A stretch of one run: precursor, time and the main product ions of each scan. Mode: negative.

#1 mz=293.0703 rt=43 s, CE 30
59.014 <19>, 125.841 <10>, 133.158 <10>, 212.092 <12>, 212.226 <11>, 293.070 <100>

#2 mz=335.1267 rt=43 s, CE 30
59.014 <91>, 61.988 <100>, 63.220 <44>, 72.246 <50>, 90.433 <49>, 281.882 <48>

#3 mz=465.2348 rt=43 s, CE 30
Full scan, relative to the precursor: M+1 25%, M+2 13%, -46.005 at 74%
94.933 <10>, 333.195 <30>, 438.151 <10>, 465.235 <100>

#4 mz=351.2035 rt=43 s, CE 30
59.014 <6>, 60.947 <8>, 281.000 <5>, 299.210 <6>, 351.204 <100>

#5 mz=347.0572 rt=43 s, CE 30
59.014 <100>, 60.975 <16>, 61.989 <16>, 75.105 <16>, 128.986 <16>, 168.911 <16>, 192.133 <20>, 261.953 <16>

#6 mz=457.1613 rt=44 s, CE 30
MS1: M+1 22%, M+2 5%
59.014 <20>, 92.050 <3>, 136.040 <100>

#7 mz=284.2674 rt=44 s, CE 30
59.014 <100>, 71.654 <11>, 111.167 <10>, 139.441 <10>, 142.102 <10>, 284.267 <100>

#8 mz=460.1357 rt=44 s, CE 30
59.014 <96>, 61.988 <66>, 65.400 <58>, 67.825 <54>, 78.638 <54>, 90.856 <50>, 102.341 <50>, 116.973 <100>, 121.445 <61>, 133.659 <52>

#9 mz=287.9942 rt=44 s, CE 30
52.070 <12>, 59.014 <100>, 97.878 <13>, 114.955 <12>, 124.958 <11>

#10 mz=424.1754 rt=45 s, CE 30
108.952 <32>, 145.050 <40>, 145.087 <100>, 253.072 <38>, 411.775 <35>

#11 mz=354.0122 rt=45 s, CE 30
59.014 <100>, 96.321 <62>, 185.118 <57>, 224.114 <68>

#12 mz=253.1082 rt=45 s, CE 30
127.076 <10>, 147.175 <11>, 171.104 <39>, 209.155 <100>

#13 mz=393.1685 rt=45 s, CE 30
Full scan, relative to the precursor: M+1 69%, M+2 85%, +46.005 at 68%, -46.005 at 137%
51.326 <82>, 59.014 <83>, 83.810 <83>, 105.291 <100>, 108.188 <83>, 124.887 <78>, 297.585 <99>

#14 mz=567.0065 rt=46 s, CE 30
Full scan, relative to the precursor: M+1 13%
73.886 <10>, 141.017 <100>, 223.021 <17>, 411.941 <10>

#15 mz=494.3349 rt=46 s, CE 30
60.245 <13>, 60.875 <15>, 67.542 <14>, 79.571 <14>, 95.432 <12>, 163.301 <15>, 223.125 <13>, 239.429 <15>, 320.516 <13>, 444.985 <14>, 494.332 <100>

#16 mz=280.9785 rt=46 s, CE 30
59.014 <100>, 164.808 <62>

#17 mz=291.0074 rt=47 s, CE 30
59.014 <100>, 81.089 <14>, 127.002 <23>, 135.031 <21>, 141.018 <24>, 203.072 <15>, 247.088 <32>

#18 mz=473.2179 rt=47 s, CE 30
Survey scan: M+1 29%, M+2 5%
59.014 <100>

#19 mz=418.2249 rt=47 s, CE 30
59.014 <100>, 61.988 <21>, 63.515 <20>, 97.984 <19>, 111.735 <21>

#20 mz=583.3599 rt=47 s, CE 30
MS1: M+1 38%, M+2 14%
99.009 <100>, 141.018 <3>, 173.874 <3>, 583.367 <14>

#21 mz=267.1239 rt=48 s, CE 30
59.014 <73>, 71.047 <43>, 108.123 <49>, 163.892 <50>, 185.118 <100>, 191.983 <45>

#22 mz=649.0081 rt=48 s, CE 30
69.043 <87>, 278.806 <90>, 428.071 <97>, 581.483 <100>

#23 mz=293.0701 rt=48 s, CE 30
59.014 <17>, 193.160 <16>, 220.147 <9>, 221.155 <23>, 236.105 <25>, 236.784 <4>, 249.185 <7>, 293.070 <100>

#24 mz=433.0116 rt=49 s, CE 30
57.078 <8>, 59.014 <12>, 284.974 <100>, 416.980 <7>, 433.011 <52>

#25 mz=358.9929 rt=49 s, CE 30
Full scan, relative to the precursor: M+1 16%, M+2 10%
59.014 <93>, 87.009 <9>, 299.024 <16>, 342.961 <35>, 358.994 <100>

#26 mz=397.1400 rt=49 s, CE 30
59.014 <18>, 136.040 <100>, 221.896 <8>, 277.122 <10>

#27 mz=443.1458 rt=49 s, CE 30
59.014 <100>, 61.989 <37>, 97.066 <41>, 122.026 <77>, 136.041 <83>, 177.919 <41>, 340.044 <42>

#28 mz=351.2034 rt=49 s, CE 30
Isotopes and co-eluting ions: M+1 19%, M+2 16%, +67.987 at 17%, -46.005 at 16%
89.722 <100>, 101.035 <86>, 341.866 <97>

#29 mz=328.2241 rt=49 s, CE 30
51.312 <36>, 59.014 <100>, 62.045 <33>, 77.716 <32>, 78.202 <29>, 313.869 <34>, 325.425 <37>

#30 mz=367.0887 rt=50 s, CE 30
59.014 <17>, 152.060 <8>, 351.054 <11>, 367.090 <100>

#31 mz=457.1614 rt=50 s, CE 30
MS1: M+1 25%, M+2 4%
59.014 <18>, 92.050 <3>, 136.040 <100>

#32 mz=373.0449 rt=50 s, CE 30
59.014 <17>, 60.046 <3>, 87.009 <3>, 95.965 <3>, 103.906 <3>, 225.007 <28>, 355.035 <3>, 356.958 <5>, 357.014 <100>

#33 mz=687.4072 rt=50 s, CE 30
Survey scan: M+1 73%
77.737 <76>, 79.317 <79>, 167.760 <77>, 467.536 <100>

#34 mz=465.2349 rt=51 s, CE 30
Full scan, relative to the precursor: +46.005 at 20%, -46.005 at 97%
59.014 <31>, 61.988 <25>, 70.961 <22>, 87.009 <30>, 333.195 <26>, 360.777 <24>, 465.237 <100>

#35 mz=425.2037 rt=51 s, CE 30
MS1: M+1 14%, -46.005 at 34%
59.014 <29>, 61.988 <70>, 83.043 <30>, 84.920 <26>, 309.797 <30>, 323.739 <31>, 332.383 <30>, 425.204 <100>

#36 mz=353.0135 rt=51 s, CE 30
59.014 <100>, 299.027 <70>, 346.280 <25>

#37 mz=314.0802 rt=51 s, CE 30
59.014 <100>, 122.144 <30>, 198.150 <56>, 236.865 <35>

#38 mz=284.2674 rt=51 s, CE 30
56.076 <8>, 59.014 <100>, 225.007 <9>, 284.267 <64>

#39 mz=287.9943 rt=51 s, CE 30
59.014 <100>, 203.973 <10>

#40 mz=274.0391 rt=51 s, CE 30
57.034 <8>, 59.014 <19>, 59.906 <8>, 79.969 <8>, 274.039 <100>

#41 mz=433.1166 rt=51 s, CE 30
59.014 <11>, 207.005 <5>, 284.975 <100>, 285.972 <6>, 352.361 <4>, 416.981 <11>

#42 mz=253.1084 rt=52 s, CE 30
171.102 <21>, 189.880 <9>, 209.155 <100>

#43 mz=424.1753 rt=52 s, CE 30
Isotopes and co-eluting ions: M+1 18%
59.014 <10>, 60.469 <9>, 61.988 <100>, 108.209 <7>, 122.441 <8>, 164.850 <8>, 215.423 <8>, 376.644 <10>

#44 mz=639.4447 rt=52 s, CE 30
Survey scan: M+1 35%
199.844 <13>, 215.768 <12>, 217.003 <11>, 285.700 <13>, 639.446 <100>

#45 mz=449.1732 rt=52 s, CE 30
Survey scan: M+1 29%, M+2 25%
59.014 <100>, 61.988 <75>, 87.009 <99>, 97.067 <52>, 349.718 <46>

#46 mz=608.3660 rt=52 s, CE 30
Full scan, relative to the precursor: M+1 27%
81.116 <7>, 236.042 <7>, 289.794 <7>, 364.236 <8>, 534.284 <8>, 608.368 <100>

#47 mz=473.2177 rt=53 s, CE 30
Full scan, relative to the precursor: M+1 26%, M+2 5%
59.014 <100>

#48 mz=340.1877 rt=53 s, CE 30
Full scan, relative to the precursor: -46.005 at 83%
59.014 <100>, 340.187 <41>

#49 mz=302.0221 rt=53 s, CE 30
59.014 <56>, 274.142 <14>, 283.998 <15>, 285.995 <33>, 302.023 <100>

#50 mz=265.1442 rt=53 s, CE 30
59.014 <3>, 96.960 <9>, 181.063 <3>, 195.139 <5>, 203.145 <3>, 265.148 <100>

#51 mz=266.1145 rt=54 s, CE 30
158.897 <100>, 180.845 <97>

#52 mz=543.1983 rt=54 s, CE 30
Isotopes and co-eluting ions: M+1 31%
59.014 <100>, 61.988 <64>, 87.009 <62>, 88.037 <52>, 145.050 <65>, 160.905 <68>, 190.050 <68>, 194.034 <62>, 272.781 <57>, 332.779 <57>

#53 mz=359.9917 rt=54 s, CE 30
59.014 <99>, 61.988 <20>, 69.975 <14>, 127.914 <13>, 343.963 <31>, 359.993 <100>

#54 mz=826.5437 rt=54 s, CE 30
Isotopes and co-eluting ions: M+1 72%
198.765 <88>, 565.276 <100>, 716.267 <87>

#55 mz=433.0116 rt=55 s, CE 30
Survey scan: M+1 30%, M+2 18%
59.014 <9>, 99.046 <4>, 121.029 <4>, 143.073 <4>, 284.974 <100>, 285.977 <4>, 293.069 <8>, 357.013 <7>, 416.980 <11>, 433.013 <42>

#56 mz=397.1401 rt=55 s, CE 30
59.014 <100>, 84.020 <32>, 136.039 <39>, 188.117 <34>, 375.867 <41>

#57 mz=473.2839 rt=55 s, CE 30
59.014 <100>, 473.284 <3>

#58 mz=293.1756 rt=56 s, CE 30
59.014 <14>, 71.014 <8>, 149.096 <10>, 193.160 <30>, 220.147 <37>, 221.155 <100>, 236.105 <92>, 249.186 <25>, 251.959 <8>, 252.955 <11>, 277.039 <12>, 293.180 <50>

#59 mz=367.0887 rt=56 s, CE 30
54.969 <4>, 59.014 <7>, 212.031 <4>, 351.057 <15>, 367.089 <100>

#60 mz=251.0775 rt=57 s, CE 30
66.987 <84>, 80.966 <92>, 100.968 <75>, 200.156 <94>, 219.051 <100>

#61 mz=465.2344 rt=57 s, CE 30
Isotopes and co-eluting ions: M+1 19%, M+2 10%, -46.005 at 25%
61.988 <14>, 87.009 <28>, 201.844 <12>, 353.174 <12>, 465.234 <100>

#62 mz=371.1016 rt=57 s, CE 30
59.014 <16>, 120.917 <3>, 293.070 <100>, 353.036 <32>

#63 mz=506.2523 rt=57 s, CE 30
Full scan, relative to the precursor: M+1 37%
61.988 <28>, 65.933 <11>, 82.080 <10>, 112.986 <12>, 114.862 <11>, 284.975 <100>, 291.199 <23>, 309.208 <25>

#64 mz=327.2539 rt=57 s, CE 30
59.014 <100>, 83.501 <15>, 327.256 <61>

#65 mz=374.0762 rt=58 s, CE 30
59.014 <6>, 61.988 <21>, 63.947 <2>, 128.970 <3>, 153.967 <2>, 164.821 <2>, 225.008 <12>, 226.008 <17>, 247.137 <3>, 346.975 <2>, 357.013 <4>, 358.014 <100>, 359.012 <9>

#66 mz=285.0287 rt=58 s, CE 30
59.014 <100>, 121.030 <9>

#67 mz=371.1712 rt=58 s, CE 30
59.014 <16>, 293.070 <100>, 293.108 <7>, 294.071 <7>, 353.036 <41>

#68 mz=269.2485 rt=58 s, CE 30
59.014 <28>, 269.249 <100>

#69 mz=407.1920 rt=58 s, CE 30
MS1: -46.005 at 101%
59.014 <84>, 61.989 <91>, 87.009 <100>, 270.764 <83>, 285.266 <81>, 300.726 <78>, 407.195 <95>

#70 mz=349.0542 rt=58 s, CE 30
50.910 <23>, 59.014 <100>, 86.527 <24>, 97.278 <25>, 126.546 <23>

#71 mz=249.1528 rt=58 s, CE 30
101.721 <100>, 135.657 <95>, 237.144 <93>, 249.155 <98>

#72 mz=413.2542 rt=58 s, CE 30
59.014 <100>, 115.900 <23>, 281.764 <21>, 340.663 <25>

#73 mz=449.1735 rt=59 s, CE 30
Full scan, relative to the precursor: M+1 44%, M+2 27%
59.014 <62>, 61.988 <58>, 77.986 <41>, 87.009 <100>, 92.037 <42>, 318.775 <56>

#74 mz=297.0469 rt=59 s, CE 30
59.014 <39>, 121.030 <25>, 163.034 <70>, 177.049 <29>, 297.047 <100>

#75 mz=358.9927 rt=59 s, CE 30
59.014 <100>, 264.818 <16>, 331.603 <17>, 344.961 <20>

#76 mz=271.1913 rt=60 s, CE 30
59.014 <76>, 87.009 <28>, 97.066 <27>, 183.105 <23>, 268.126 <21>, 271.193 <100>

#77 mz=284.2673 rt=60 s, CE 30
59.014 <52>, 72.023 <10>, 72.851 <9>, 261.398 <10>, 284.267 <100>

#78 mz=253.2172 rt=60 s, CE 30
209.154 <68>, 253.217 <100>

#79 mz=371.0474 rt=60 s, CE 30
59.014 <46>, 203.823 <8>, 205.847 <8>, 286.146 <10>, 293.071 <100>, 353.036 <63>

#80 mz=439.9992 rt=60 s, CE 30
59.014 <17>, 60.473 <11>, 61.988 <100>

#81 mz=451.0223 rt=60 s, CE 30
59.014 <73>, 61.988 <76>, 62.056 <34>, 97.065 <35>, 109.084 <38>, 229.819 <40>, 284.973 <93>, 358.994 <83>, 395.220 <39>, 433.011 <100>

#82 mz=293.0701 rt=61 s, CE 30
59.014 <3>, 71.014 <8>, 192.116 <4>, 193.160 <26>, 220.147 <28>, 221.155 <86>, 236.105 <100>, 249.186 <13>, 293.070 <81>

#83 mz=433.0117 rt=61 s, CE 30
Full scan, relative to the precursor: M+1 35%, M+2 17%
59.014 <11>, 87.009 <4>, 240.853 <3>, 284.974 <100>, 285.976 <4>, 357.014 <10>, 416.983 <12>, 433.013 <37>

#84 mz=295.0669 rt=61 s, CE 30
59.014 <16>, 142.104 <11>, 162.025 <24>, 194.165 <16>, 213.149 <16>, 216.868 <11>, 222.158 <30>, 237.109 <20>, 238.111 <17>, 295.068 <100>

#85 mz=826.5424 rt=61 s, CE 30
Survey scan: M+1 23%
224.179 <95>, 247.498 <91>, 327.425 <95>, 336.645 <85>, 389.542 <87>, 645.905 <100>

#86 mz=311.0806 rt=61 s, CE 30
59.014 <17>, 74.893 <7>, 293.070 <100>

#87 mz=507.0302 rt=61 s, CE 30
61.988 <12>, 95.866 <7>, 112.986 <9>, 152.149 <6>, 241.968 <6>, 284.974 <100>, 489.026 <9>

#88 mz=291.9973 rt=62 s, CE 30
59.014 <63>, 236.104 <77>, 236.268 <35>, 250.959 <100>

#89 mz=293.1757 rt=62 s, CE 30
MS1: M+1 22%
59.014 <8>, 71.014 <8>, 192.116 <3>, 193.160 <38>, 220.122 <3>, 220.147 <25>, 221.155 <95>, 221.182 <3>, 222.159 <2>, 233.104 <5>, 236.074 <2>, 236.105 <100>, 249.186 <14>, 293.177 <32>

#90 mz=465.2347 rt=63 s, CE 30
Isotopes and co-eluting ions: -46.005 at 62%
59.014 <32>, 61.988 <23>, 87.009 <19>, 92.073 <22>, 113.061 <24>, 195.229 <16>, 465.235 <100>

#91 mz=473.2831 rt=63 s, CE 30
59.014 <100>

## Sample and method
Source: Caenorhabditis elegans
Instrument: Thermo Orbitrap ID-X Tribrid
Run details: time: day 1 adult; material: whole worms (day 1 adults); method: negative mode lipidomics, C18; genotype: osm-8(dr170) ptr-23(dr180) double mutant; medium: NGM plates with OP50, 51 mM NaCl; sample source: C.Elegans tissue
Dataset: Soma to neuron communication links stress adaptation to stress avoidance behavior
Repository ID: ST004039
